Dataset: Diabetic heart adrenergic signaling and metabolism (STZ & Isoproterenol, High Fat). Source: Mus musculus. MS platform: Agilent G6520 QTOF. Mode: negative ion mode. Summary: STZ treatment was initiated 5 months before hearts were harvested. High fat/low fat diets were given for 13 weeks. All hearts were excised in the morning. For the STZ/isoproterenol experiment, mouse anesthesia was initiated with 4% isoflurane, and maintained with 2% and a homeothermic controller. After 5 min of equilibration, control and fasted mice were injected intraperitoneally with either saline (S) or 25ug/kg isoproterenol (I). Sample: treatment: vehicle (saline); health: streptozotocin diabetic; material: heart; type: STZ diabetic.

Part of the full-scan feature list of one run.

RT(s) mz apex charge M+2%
1602 671.337 9.5e2 - -
1602 737.350 8.0e2 1 -
1603 416.258 1.3e3 - -
1603 444.233 8.4e2 - -
1603 327.220 8.3e2 - -
1604 309.092 1.1e3 - -
1604 592.313 9.1e2 - -
1605 487.272 2.0e3 - -
1605 581.349 1.2e3 - -
1605 601.308 1.1e3 1 -
1605 671.327 9.4e2 - -
1606 294.880 1.0e3 - -
1606 260.911 1.0e3 - -
1606 338.883 8.6e2 - -
1606 491.268 8.5e2 - -
1607 433.283 3.3e3 1 -
1607 157.117 1.9e3 - -
1607 116.958 1.3e3 - -
1607 242.169 9.6e2 - -
1608 463.269 1.0e3 - -
1608 445.276 9.8e2 - -
1608 404.224 8.2e2 - -
1609 435.271 1.2e3 - -
1610 390.242 1.0e3 - -
1610 447.005 9.2e2 1 -
1611 290.050 2.1e3 - -
1611 679.200 1.9e3 1 49
1611 230.977 1.0e3 - -
1611 176.041 9.8e2 - -
1612 589.257 4.2e3 1 -
1612 565.259 2.3e3 1 -
1612 563.102 1.3e3 - -
1612 403.004 1.2e3 - -
1612 509.115 1.1e3 - -
1612 393.021 9.9e2 - -
1615 479.288 1.1e3 - -
1616 611.299 2.3e3 1 22
1616 563.243 2.1e3 1 -
1617 399.042 2.6e3 1 52
1617 171.131 2.0e3 - -
1618 330.968 1.6e3 - -
1618 501.249 8.5e2 - -
1619 280.975 1.0e3 - -
1619 314.898 9.4e2 - -
1620 287.086 1.6e3 - -
1620 171.097 8.2e2 - -
1620 332.850 8.2e2 - -
1621 345.060 2.1e3 - -
1621 345.100 1.7e3 - -
1621 444.962 1.3e3 - -
1621 176.038 1.2e3 - -
1622 380.966 2.7e3 - -
1622 567.273 2.5e3 1 -
1622 303.222 9.8e2 - -
1622 174.053 9.0e2 - -
1622 416.257 8.9e2 - -
1622 380.893 8.1e2 - -
1622 423.036 8.0e2 - -
1623 494.955 1.4e3 - -
1624 430.961 3.5e3 - -
1624 866.538 8.5e2 - -
1625 667.302 2.8e3 1 -
1625 665.295 1.3e3 - -
1626 480.957 2.5e3 - -
1626 544.953 1.2e3 - -
1626 459.006 8.5e2 - -
1627 423.030 1.2e3 - -
1627 176.041 9.7e2 - -
1628 530.953 1.1e3 - -
1629 641.294 1.1e3 - -
1629 1112.960 1.1e3 - -
1629 213.179 1.0e3 - -
1629 330.910 9.9e2 - -
1629 463.264 8.0e2 - -
1630 693.954 9.8e2 - -
1630 379.061 9.1e2 - -
1630 391.262 8.2e2 - -
1631 433.264 1.8e3 1 -
1631 524.276 8.3e2 - -
1632 697.284 1.4e3 1 -
1632 775.252 1.2e3 1 -
1633 277.209 1.0e3 - -
1633 353.190 9.9e2 - -
1633 383.052 9.1e2 - -
1634 639.326 1.9e3 1 -
1634 279.155 1.2e3 - -
1634 297.144 1.2e3 - -
1634 523.091 1.1e3 - -
1634 171.131 8.8e2 - -
1635 227.194 4.0e3 - -
1635 467.114 2.0e3 - -
1635 309.165 1.2e3 - -
1635 565.047 1.0e3 - -
1635 669.315 9.0e2 1 -
1635 465.263 8.3e2 - -
1635 995.985 8.3e2 - -
1635 335.891 8.0e2 - -
1636 360.110 8.8e2 - -
1637 323.180 8.5e2 - -
1638 327.223 4.7e3 1 -
